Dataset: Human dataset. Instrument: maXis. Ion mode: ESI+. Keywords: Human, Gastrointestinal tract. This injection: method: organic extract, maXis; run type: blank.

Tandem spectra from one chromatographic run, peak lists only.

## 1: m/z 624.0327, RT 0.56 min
622.029 100.0%; 540.005 11.3%; 477.987 5.2%; 558.015 3.9%; 393.970 3.6%; 624.029 3.1%; 475.992 2.5%; 455.986 2.4%; 331.952 2.3%

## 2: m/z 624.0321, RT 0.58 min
622.029 100.0%; 540.005 12.6%; 477.987 5.3%; 393.969 4.0%; 558.016 3.6%; 475.992 2.9%; 455.987 2.7%; 413.978 2.6%

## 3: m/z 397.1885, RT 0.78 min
115.958 100.0%; 133.968 36.1%; 295.973 25.0%; 288.925 22.9%; 170.966 22.7%; 113.963 22.5%; 247.936 20.4%; 393.972 18.7%; 305.976 16.2%; 285.174 15.6%; 318.975 15.6%; 331.950 14.7%; 212.827 14.5%; 115.981 14.1%; 131.952 14.1%; 215.008 14.1%; 246.926 13.7%; 291.934 13.7%

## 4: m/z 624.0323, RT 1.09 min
622.029 100.0%; 540.005 11.9%; 477.989 4.3%; 558.015 3.6%; 393.969 3.0%; 475.992 2.8%; 455.985 2.6%; 624.032 2.6%; 415.972 2.2%; 413.975 2.2%

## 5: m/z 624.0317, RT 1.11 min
622.029 100.0%; 540.005 12.8%; 477.988 5.6%; 558.016 4.4%; 393.970 3.3%; 475.992 2.9%; 624.031 2.6%; 413.975 2.4%

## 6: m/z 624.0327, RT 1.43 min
622.029 100.0%; 540.005 12.4%; 477.988 4.5%; 558.015 3.9%; 393.970 3.6%; 475.992 3.0%; 455.985 2.6%; 624.033 2.4%; 415.971 2.2%; 413.975 2.0%

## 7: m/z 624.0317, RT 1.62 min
622.029 100.0%; 540.005 12.9%; 477.989 5.6%; 558.015 4.3%; 393.970 3.2%; 475.992 2.9%; 455.987 2.6%; 624.034 2.5%; 413.977 2.1%; 415.972 2.1%; 541.010 2.0%

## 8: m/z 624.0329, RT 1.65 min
622.029 100.0%; 540.006 12.4%; 477.988 6.5%; 558.016 5.1%; 475.993 3.3%; 393.970 3.2%; 455.987 2.4%; 331.952 2.1%; 413.976 2.1%; 624.031 2.1%

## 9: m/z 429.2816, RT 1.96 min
429.281 100.0%; 215.901 12.8%; 333.310 11.8%; 132.986 11.6%; 213.886 11.5%; 317.820 11.3%; 197.895 11.1%; 367.232 11.1%; 119.087 10.9%; 147.113 10.9%; 175.060 10.8%; 105.070 10.6%; 121.965 10.6%; 129.880 10.6%; 145.102 10.6%; 276.037 10.4%; 287.879 10.4%; 288.865 10.4%

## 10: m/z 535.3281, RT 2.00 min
381.154 100.0%; 382.155 19.3%; 383.154 10.4%; 380.151 7.7%; 331.170 4.2%; 287.249 4.1%; 384.415 3.9%; 171.063 3.8%; 217.000 3.7%; 328.022 3.5%; 161.101 3.4%; 340.201 3.4%; 197.163 3.4%; 262.067 3.4%; 521.904 3.4%; 232.088 3.3%; 363.142 3.3%; 154.018 3.2%

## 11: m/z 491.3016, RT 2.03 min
337.129 100.0%; 489.308 32.5%; 336.120 13.8%; 489.373 10.8%; 338.135 9.3%; 335.112 8.7%; 374.987 8.5%; 201.107 8.0%; 295.214 7.6%; 251.978 7.5%; 320.996 7.4%; 397.205 7.4%; 105.074 7.0%; 316.967 7.0%; 367.819 7.0%; 142.093 6.7%; 267.231 6.7%; 147.958 6.6%

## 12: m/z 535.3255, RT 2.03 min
381.154 100.0%; 382.161 36.2%; 273.797 18.3%; 533.336 16.6%; 133.087 16.4%; 381.237 13.7%; 506.905 13.1%; 344.035 13.0%; 133.046 12.6%; 365.169 12.4%; 532.823 12.4%; 304.785 12.0%; 327.191 12.0%; 368.228 12.0%; 94.075 11.9%; 153.934 11.7%; 365.825 11.7%; 399.904 11.7%

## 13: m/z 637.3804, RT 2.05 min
469.196 100.0%; 470.199 22.9%; 471.195 10.7%; 468.188 7.5%; 635.373 4.4%; 637.380 3.8%; 419.212 3.4%; 635.418 3.0%; 451.189 2.4%; 582.410 2.3%; 122.041 2.1%

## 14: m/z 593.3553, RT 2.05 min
425.171 100.0%; 426.175 21.9%; 427.177 11.3%; 424.160 6.4%; 593.359 4.4%; 538.383 4.0%; 375.189 3.3%; 591.392 2.2%

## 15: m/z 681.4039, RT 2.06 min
513.221 100.0%; 514.225 19.6%; 515.222 10.9%; 512.215 7.0%; 681.411 5.0%; 463.244 2.4%

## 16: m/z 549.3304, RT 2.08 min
381.147 100.0%; 382.149 20.0%; 383.146 11.0%; 549.329 6.2%; 380.139 5.5%; 331.168 4.6%; 303.132 2.3%

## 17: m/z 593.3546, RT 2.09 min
425.172 100.0%; 426.175 19.6%; 427.168 10.4%; 424.164 8.2%; 423.157 5.2%; 375.188 5.1%; 591.392 4.2%; 133.085 4.0%; 428.402 2.9%; 427.259 2.3%; 423.189 2.2%; 222.017 2.0%

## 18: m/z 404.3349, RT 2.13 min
346.295 100.0%; 404.339 52.6%; 118.969 29.1%; 117.960 20.7%; 385.255 15.0%; 272.033 14.2%; 348.315 13.8%; 272.088 13.6%; 221.879 13.4%; 101.082 13.0%; 352.941 13.0%; 128.965 12.8%; 176.933 12.8%; 127.035 12.6%; 184.055 12.6%; 174.115 12.4%; 312.144 12.4%; 192.125 12.2%

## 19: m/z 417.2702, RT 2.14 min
249.078 100.0%; 417.271 37.8%; 415.300 19.2%; 250.074 15.7%; 266.280 14.1%; 215.965 13.4%; 191.122 11.9%; 266.786 11.9%; 301.808 11.9%; 202.875 11.2%; 326.989 11.2%; 131.971 10.7%; 155.992 10.7%; 213.022 10.7%; 251.067 10.5%; 265.067 10.4%; 139.030 10.2%; 272.787 10.2%

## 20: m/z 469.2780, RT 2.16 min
469.278 100.0%; 133.081 38.9%; 144.074 20.6%; 377.208 12.2%; 261.122 11.1%; 177.108 11.0%; 391.181 11.0%; 419.218 10.3%; 135.060 8.7%; 259.112 8.6%; 329.919 8.6%; 331.163 8.6%; 166.081 8.3%; 240.002 8.3%; 300.901 8.0%; 337.830 8.0%; 283.157 7.8%; 339.795 7.8%

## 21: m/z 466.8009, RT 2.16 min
133.085 100.0%; 141.958 51.7%; 144.076 49.6%; 177.110 47.5%; 185.150 41.0%; 219.045 38.9%; 375.194 38.5%; 401.149 34.4%; 113.976 32.4%; 425.212 32.0%; 448.362 31.6%; 124.078 30.7%; 394.860 30.7%; 145.912 29.5%; 105.935 28.7%; 102.070 27.9%; 170.003 27.9%; 255.291 27.9%

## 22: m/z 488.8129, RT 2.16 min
289.154 100.0%; 133.085 82.7%; 487.311 74.9%; 144.076 72.8%; 434.337 69.1%; 131.065 63.3%; 233.063 49.2%; 336.137 45.0%; 337.125 42.4%; 331.821 40.3%; 224.149 39.8%; 227.057 39.3%; 163.097 38.2%; 267.018 37.7%; 264.175 37.2%; 91.052 36.1%; 194.946 36.1%; 445.232 36.1%

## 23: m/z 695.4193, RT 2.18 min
695.419 100.0%; 177.100 1.1%; 693.324 1.0%

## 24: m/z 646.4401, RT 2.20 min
133.080 100.0%; 177.104 47.1%; 215.190 29.5%; 259.210 21.0%; 171.166 20.1%; 221.126 18.4%; 629.411 16.7%; 646.433 15.9%; 127.142 15.3%; 630.419 12.7%; 178.107 12.4%; 503.277 11.8%; 265.150 11.1%; 134.083 10.0%; 135.098 9.7%; 117.085 9.3%; 260.212 9.3%; 131.063 9.2%

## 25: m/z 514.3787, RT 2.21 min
133.082 100.0%; 177.107 55.1%; 497.347 28.5%; 221.132 27.6%; 171.169 21.5%; 259.218 18.5%; 127.144 15.4%; 117.087 15.3%; 215.194 14.9%; 283.164 14.3%; 333.179 12.9%; 511.307 10.9%; 371.215 10.5%; 134.084 9.1%; 265.149 8.8%; 131.065 7.6%; 329.190 7.4%; 89.060 6.5%

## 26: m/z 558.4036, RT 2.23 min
555.332 100.0%; 556.335 83.6%; 133.082 53.6%; 177.109 51.8%; 415.238 19.4%; 215.195 17.3%; 166.083 16.1%; 102.069 15.2%; 195.113 14.2%; 555.397 13.4%; 541.369 12.2%; 421.665 12.1%; 425.908 11.9%; 328.091 11.5%; 542.382 10.7%; 81.102 10.0%; 228.125 10.0%; 443.233 9.9%

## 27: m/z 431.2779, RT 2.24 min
431.277 100.0%; 133.080 2.5%; 429.268 1.7%; 188.095 1.7%; 333.175 1.7%; 131.067 1.4%; 177.103 1.4%; 265.064 1.4%; 142.056 1.3%; 331.159 1.3%; 377.197 1.3%; 429.738 1.3%; 419.206 1.3%; 144.071 1.2%; 102.065 1.1%; 182.107 1.1%; 135.095 1.1%; 222.145 1.0%

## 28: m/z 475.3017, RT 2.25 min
475.301 100.0%; 289.143 8.5%; 177.103 8.1%; 414.101 6.9%; 133.082 6.1%; 166.080 4.2%; 434.315 4.0%; 230.114 3.8%; 472.275 3.8%; 135.088 3.7%; 217.096 3.6%; 385.201 3.4%; 413.232 3.4%; 212.882 3.4%; 269.956 3.4%; 228.915 3.3%; 211.125 3.2%; 236.991 3.2%

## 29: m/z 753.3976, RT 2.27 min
753.398 100.0%; 751.301 1.7%; 177.089 1.4%; 750.445 1.2%; 621.335 0.8%; 185.162 0.7%; 750.867 0.7%; 462.492 0.7%; 751.387 0.6%; 229.188 0.6%; 549.286 0.5%; 116.063 0.5%; 746.421 0.5%; 274.211 0.5%; 153.131 0.5%; 178.088 0.5%; 608.427 0.5%; 644.810 0.5%

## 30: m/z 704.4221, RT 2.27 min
133.069 100.0%; 177.089 73.3%; 229.184 32.5%; 704.419 31.8%; 687.400 22.6%; 185.166 20.8%; 117.076 18.8%; 221.108 16.6%; 141.145 15.5%; 273.207 15.3%; 702.356 10.8%; 178.090 10.7%; 701.355 10.3%; 309.147 9.2%; 353.168 8.4%; 134.069 8.3%; 688.407 8.2%; 219.094 7.9%

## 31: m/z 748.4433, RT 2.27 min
133.069 100.0%; 177.089 66.8%; 746.372 36.9%; 748.444 36.0%; 745.372 30.8%; 185.166 24.7%; 117.075 22.7%; 273.205 17.9%; 731.409 16.8%; 229.185 15.6%; 221.109 14.6%; 621.331 13.6%; 131.053 13.5%; 309.147 13.4%; 134.075 13.1%; 186.165 11.8%; 103.025 11.1%; 732.424 10.6%

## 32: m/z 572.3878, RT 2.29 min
133.075 100.0%; 177.096 98.8%; 185.173 29.2%; 229.196 24.9%; 555.361 23.5%; 141.151 22.0%; 273.216 17.6%; 221.120 17.3%; 572.388 15.8%; 415.219 15.5%; 117.082 11.6%; 556.362 10.1%; 178.100 8.4%; 569.317 6.8%; 327.171 6.5%; 230.200 6.2%; 265.142 5.9%; 131.059 5.5%

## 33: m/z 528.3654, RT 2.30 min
133.075 100.0%; 177.098 61.7%; 185.174 20.4%; 371.197 18.8%; 511.341 18.3%; 141.151 13.7%; 273.218 12.0%; 229.197 11.7%; 221.119 8.6%; 239.128 7.4%; 117.081 7.0%; 178.098 6.7%; 265.143 6.6%; 525.291 6.0%; 134.076 5.6%; 526.297 5.2%; 327.175 5.1%; 528.364 4.9%

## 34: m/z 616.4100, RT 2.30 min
613.339 100.0%; 614.341 72.6%; 133.076 41.8%; 539.959 26.7%; 177.095 26.2%; 229.195 25.4%; 599.382 21.1%; 131.061 17.3%; 213.170 16.9%; 353.192 16.8%; 141.151 14.9%; 527.282 13.7%; 158.960 13.4%; 185.177 13.4%; 283.149 13.3%; 309.162 12.5%; 530.885 11.7%; 126.087 11.4%

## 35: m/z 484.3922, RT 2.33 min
481.322 100.0%; 482.322 42.5%; 177.115 32.7%; 133.089 25.6%; 327.208 17.4%; 229.220 14.8%; 239.152 12.6%; 178.112 9.9%; 481.262 8.4%; 423.328 7.8%; 185.192 6.7%; 390.219 6.7%; 151.099 6.5%; 419.757 6.5%; 130.157 6.4%; 235.124 6.2%; 172.989 6.0%; 199.097 6.0%

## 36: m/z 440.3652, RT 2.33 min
133.089 100.0%; 438.297 62.6%; 437.293 55.4%; 177.116 37.0%; 283.178 19.3%; 229.218 13.5%; 423.342 13.2%; 133.110 12.1%; 185.195 10.9%; 277.077 10.5%; 147.101 9.4%; 377.372 8.3%; 131.073 7.9%; 77.018 7.5%; 119.089 7.5%; 398.116 7.5%; 194.926 7.3%; 229.968 7.0%

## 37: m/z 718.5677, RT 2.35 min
133.093 100.0%; 177.121 61.8%; 718.567 46.4%; 243.244 39.8%; 155.188 38.4%; 199.216 32.6%; 221.149 30.9%; 701.540 24.6%; 117.098 23.2%; 287.271 17.6%; 702.544 14.6%; 715.499 14.5%; 175.105 13.4%; 134.098 12.2%; 309.208 10.9%; 547.359 10.8%; 131.077 10.7%; 222.154 9.4%

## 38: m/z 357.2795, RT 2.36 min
357.281 100.0%; 248.051 13.1%; 251.063 11.5%; 179.008 11.3%; 295.084 9.5%; 207.028 8.2%; 205.024 7.9%; 164.992 7.8%; 148.049 7.8%; 159.060 7.5%; 249.048 7.3%; 140.035 6.9%; 342.871 6.5%; 147.044 6.4%; 322.961 6.2%; 118.976 6.1%; 141.008 6.1%; 182.064 6.1%

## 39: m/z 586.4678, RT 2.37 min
133.090 100.0%; 177.117 81.3%; 569.440 27.1%; 199.210 22.6%; 415.265 21.4%; 243.237 20.9%; 221.145 20.6%; 586.467 18.4%; 155.183 17.9%; 287.266 17.5%; 570.441 9.6%; 134.093 9.4%; 117.095 9.2%; 178.122 8.8%; 371.235 8.8%; 131.073 8.4%; 327.209 7.6%; 265.171 6.9%

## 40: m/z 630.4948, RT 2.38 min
133.090 100.0%; 177.117 69.7%; 155.183 35.7%; 628.423 26.0%; 627.425 20.6%; 613.464 18.3%; 287.264 18.1%; 221.143 15.0%; 630.499 14.1%; 199.211 13.6%; 459.285 13.5%; 614.480 12.9%; 243.239 12.7%; 134.092 11.5%; 353.226 10.2%; 175.101 9.9%; 415.263 9.8%; 178.124 8.8%

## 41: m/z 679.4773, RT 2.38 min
679.477 100.0%; 677.385 1.8%; 497.160 1.7%; 329.151 1.6%; 249.197 1.6%; 89.064 1.5%; 444.858 1.4%; 577.287 1.4%; 168.051 1.4%; 532.126 1.4%; 444.016 1.4%; 329.072 1.3%; 346.094 1.3%; 373.755 1.3%; 547.397 1.3%; 96.043 1.3%; 107.085 1.3%; 432.274 1.3%

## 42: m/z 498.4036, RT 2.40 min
133.087 100.0%; 177.113 60.4%; 327.203 25.5%; 155.181 23.2%; 495.329 15.0%; 243.234 11.8%; 199.209 10.3%; 481.373 10.0%; 221.138 10.0%; 496.330 7.6%; 287.259 7.5%; 134.091 7.4%; 111.119 6.3%; 239.152 5.8%; 283.176 5.7%; 117.092 5.5%; 328.208 5.4%; 195.127 4.8%

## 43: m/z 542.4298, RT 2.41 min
539.357 100.0%; 133.087 96.2%; 540.360 63.5%; 177.115 63.0%; 525.396 33.7%; 199.205 31.9%; 371.233 29.5%; 243.233 29.1%; 134.090 24.8%; 178.119 20.3%; 221.139 17.7%; 113.136 17.2%; 283.179 15.8%; 155.183 13.9%; 335.161 12.2%; 175.093 11.9%; 239.184 11.1%; 288.263 10.7%

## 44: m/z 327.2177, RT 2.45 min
327.217 100.0%; 215.866 11.4%; 268.271 8.7%; 230.843 8.2%; 217.867 7.3%; 243.860 6.5%; 269.275 6.4%; 182.868 5.9%; 150.016 5.9%; 266.221 5.6%; 263.862 5.5%; 222.192 5.4%; 97.093 5.2%; 131.078 5.2%; 235.862 5.2%; 132.980 5.1%; 174.914 5.1%; 230.889 5.1%

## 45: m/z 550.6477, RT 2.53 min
550.647 100.0%; 548.406 12.1%; 547.398 11.1%; 298.357 9.1%; 381.173 4.0%; 299.360 1.9%; 325.942 1.6%; 548.625 1.6%; 185.018 1.5%; 354.886 1.4%; 332.873 1.3%; 218.155 1.3%; 527.164 1.3%; 548.264 1.3%; 442.845 1.3%; 293.162 1.2%; 395.179 1.2%; 494.045 1.2%

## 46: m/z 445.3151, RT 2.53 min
277.118 100.0%; 445.322 93.3%; 278.116 23.6%; 443.315 20.8%; 443.346 16.7%; 313.239 6.8%; 279.114 6.5%; 365.002 6.0%; 347.167 6.0%; 91.061 5.9%; 149.136 5.8%; 134.975 5.5%; 277.190 5.5%; 390.349 5.3%; 247.245 5.2%; 246.205 5.1%; 391.910 5.1%; 184.024 5.0%

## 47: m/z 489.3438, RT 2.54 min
487.341 100.0%; 489.350 89.5%; 321.146 57.5%; 322.145 9.6%; 487.681 6.1%; 338.151 5.9%; 322.660 5.8%; 143.024 5.5%; 328.034 5.4%; 439.071 5.4%; 160.109 5.3%; 418.654 5.2%; 340.878 5.1%; 161.147 5.0%; 184.950 5.0%; 371.192 5.0%; 437.303 4.8%; 301.153 4.7%

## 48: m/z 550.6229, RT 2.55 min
550.623 100.0%; 548.379 7.2%; 547.375 7.1%; 381.149 3.7%; 299.349 2.2%; 382.151 1.8%; 365.156 1.7%; 177.069 1.3%; 137.134 1.3%; 548.853 1.3%; 283.218 1.2%; 420.125 1.2%; 132.105 1.2%; 548.430 1.2%; 424.111 1.1%; 234.936 1.1%; 447.198 1.1%; 311.293 1.1%

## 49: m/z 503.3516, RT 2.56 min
503.349 100.0%; 501.335 26.0%; 321.132 11.3%; 415.299 5.7%; 501.434 4.3%; 337.127 3.4%; 217.055 3.4%; 239.150 3.2%; 321.197 3.0%; 335.332 2.9%; 336.119 2.9%; 462.002 2.9%; 151.937 2.8%; 165.057 2.8%; 321.244 2.8%; 329.212 2.8%; 355.258 2.8%; 225.105 2.7%

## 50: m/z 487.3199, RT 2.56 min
321.132 100.0%; 373.162 52.3%; 219.863 49.7%; 127.081 49.0%; 292.207 47.0%; 179.085 45.7%; 436.660 45.7%; 485.338 45.7%; 237.989 45.1%; 303.285 43.8%; 340.235 42.5%; 260.029 40.5%; 371.277 40.5%; 117.051 39.9%; 149.130 38.6%; 251.109 38.6%; 321.179 38.6%; 289.154 37.2%

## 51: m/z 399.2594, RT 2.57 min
399.260 100.0%; 115.959 7.5%; 116.967 7.0%; 233.072 5.1%; 172.985 3.9%; 311.281 3.8%; 117.958 3.4%; 397.288 3.3%; 241.058 3.3%; 352.928 3.1%; 285.094 2.8%; 330.972 2.8%; 313.123 2.7%; 112.007 2.7%; 346.978 2.6%; 356.991 2.6%; 121.964 2.5%; 126.964 2.5%

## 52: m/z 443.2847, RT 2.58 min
443.284 100.0%; 277.100 21.3%; 131.969 9.2%; 250.169 6.4%; 138.967 5.6%; 337.871 5.6%; 140.987 5.5%; 317.125 5.5%; 330.079 5.5%; 182.025 5.4%; 175.148 5.3%; 332.949 5.2%; 135.121 5.1%; 245.248 5.1%; 339.195 5.1%; 207.067 5.0%; 441.290 5.0%; 140.066 4.8%

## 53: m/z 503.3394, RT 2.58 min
503.339 100.0%; 501.321 19.4%; 337.118 7.3%; 321.127 5.9%; 501.376 3.5%; 187.142 3.3%; 272.068 3.3%; 349.233 3.3%; 368.076 3.2%; 123.090 3.1%; 491.247 3.0%; 172.107 2.9%; 147.124 2.9%; 251.092 2.9%; 323.174 2.9%; 400.147 2.9%; 149.130 2.8%; 346.083 2.8%

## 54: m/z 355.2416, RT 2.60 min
355.244 100.0%; 132.986 10.4%; 303.275 9.4%; 197.058 9.3%; 230.137 9.3%; 295.184 8.9%; 310.346 8.7%; 226.216 8.6%; 312.202 8.6%; 339.257 8.6%; 183.030 8.4%; 230.892 8.4%; 275.263 8.4%; 189.058 8.3%; 119.079 8.1%; 172.993 8.1%; 186.190 8.0%; 192.191 8.0%

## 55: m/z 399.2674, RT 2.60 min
399.270 100.0%; 115.962 22.2%; 183.060 15.0%; 311.948 14.1%; 117.958 13.6%; 184.982 13.4%; 126.965 12.3%; 233.079 12.3%; 319.973 12.3%; 145.108 11.9%; 204.969 11.9%; 311.293 11.8%; 375.951 11.4%; 144.998 10.7%; 117.025 10.3%; 175.007 10.0%; 188.014 10.0%; 267.941 9.9%

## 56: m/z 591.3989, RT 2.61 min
591.401 100.0%; 589.431 17.0%; 425.178 13.1%; 589.383 13.0%; 93.073 7.4%; 178.031 6.8%; 293.135 5.8%; 311.231 5.8%; 207.908 5.5%; 296.733 5.5%; 155.161 5.4%; 232.126 5.3%; 337.158 5.3%; 202.031 5.2%; 404.693 5.1%; 425.816 5.1%; 158.126 5.1%; 271.110 5.1%

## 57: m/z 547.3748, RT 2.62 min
547.377 100.0%; 298.344 17.6%; 296.328 10.9%; 379.126 6.5%; 381.151 5.3%; 545.361 5.2%; 365.153 5.1%; 523.609 4.7%; 458.220 4.6%; 183.001 4.5%; 271.107 4.4%; 505.448 4.4%; 133.089 4.2%; 196.986 4.2%; 345.942 4.2%; 345.155 4.1%; 255.990 3.9%; 257.796 3.9%

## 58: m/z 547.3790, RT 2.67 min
547.378 100.0%; 545.399 21.3%; 298.344 17.7%; 381.155 7.9%; 373.247 5.9%; 296.326 5.5%; 540.499 5.2%; 327.222 5.0%; 351.242 4.7%; 529.473 4.4%; 171.114 4.3%; 207.138 4.3%; 219.903 4.3%; 375.946 4.2%; 545.326 4.2%; 545.498 4.2%; 215.092 3.9%; 451.203 3.9%

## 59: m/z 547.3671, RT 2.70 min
547.367 100.0%; 298.339 31.5%; 381.148 27.5%; 545.381 23.8%; 177.116 7.6%; 528.465 6.8%; 175.106 6.4%; 479.134 6.0%; 161.082 5.8%; 525.531 5.7%; 347.913 5.7%; 356.152 5.7%; 545.469 5.7%; 299.342 5.6%; 501.777 5.6%; 533.687 5.5%; 225.051 5.3%; 346.994 5.3%

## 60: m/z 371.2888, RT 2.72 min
371.289 100.0%; 369.310 51.5%; 369.278 12.5%; 369.202 10.3%; 136.130 9.9%; 173.890 9.6%; 368.442 9.3%; 111.049 9.1%; 195.088 9.1%; 284.822 9.1%; 145.129 8.9%; 315.260 8.9%; 324.337 8.8%; 148.128 8.4%; 327.234 8.4%; 121.107 8.2%; 182.044 8.2%; 286.017 8.2%
